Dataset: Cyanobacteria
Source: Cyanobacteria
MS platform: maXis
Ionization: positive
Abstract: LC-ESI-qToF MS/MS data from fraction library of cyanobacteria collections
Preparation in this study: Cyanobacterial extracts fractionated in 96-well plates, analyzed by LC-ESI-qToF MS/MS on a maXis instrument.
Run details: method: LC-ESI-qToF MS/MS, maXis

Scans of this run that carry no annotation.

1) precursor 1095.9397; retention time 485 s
intense (> 30 %): 462.2356	522.2581	523.2614	524.2596	558.2352	559.2402	560.2310	561.2343
moderate (10–30 %): 558.3774	562.2318

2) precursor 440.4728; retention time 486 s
intense (> 30 %): 404.3090	405.3153
moderate (10–30 %): 158.9603	187.1544	227.1442	301.2509	304.2547	361.1190	365.1687	438.7798

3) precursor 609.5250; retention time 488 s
intense (> 30 %): 475.2179	477.2700	478.2311	499.2170	531.2270	550.2530	551.2521	559.2403	578.2555	592.2744

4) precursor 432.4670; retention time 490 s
intense (> 30 %): 336.2892	372.2662	400.2639
moderate (10–30 %): 144.0992	162.1116	364.2797	373.2773	374.2637	380.2168	397.3117

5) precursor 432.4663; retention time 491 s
intense (> 30 %): 336.2884	372.2649	373.2664	374.2641	400.2578
moderate (10–30 %): 130.0841	162.1122	337.2917	364.2807	375.2625

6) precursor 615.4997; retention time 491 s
intense (> 30 %): 469.1850	525.2149	526.2148	571.2538	572.2567
moderate (10–30 %): 376.2058	513.1749	514.1780	527.2108	573.2602

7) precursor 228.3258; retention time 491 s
intense (> 30 %): 128.9471	145.9257	145.9561	151.0757	163.9413	171.9578	185.1324	185.9184	205.9460	209.1163

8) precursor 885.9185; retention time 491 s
intense (> 30 %): 418.2923	454.2693	455.2719	456.2657
moderate (10–30 %): 336.2900	372.2649	374.2642
faint (≤ 10 %): 337.2894	419.2972	457.2662

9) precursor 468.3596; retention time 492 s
intense (> 30 %): 153.0590	378.2010	414.1769	416.1754	432.1888	434.1848	466.5337
moderate (10–30 %): 379.2046	380.1993	433.1923

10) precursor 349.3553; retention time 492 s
intense (> 30 %): 117.0625	164.1529	166.1064	178.1656	189.1611	206.8809	249.1463	303.2304	306.2281	341.2951

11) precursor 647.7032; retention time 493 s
intense (> 30 %): 343.1931	344.1930
moderate (10–30 %): 361.2042	362.2017	404.2474	617.2643
faint (≤ 10 %): 169.0997	342.0564	345.1952	574.3267

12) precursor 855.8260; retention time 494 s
intense (> 30 %): 439.2295	442.2390	606.3732	618.3614
moderate (10–30 %): 143.0676	246.1062	311.1226	429.1480	440.2346	681.3778
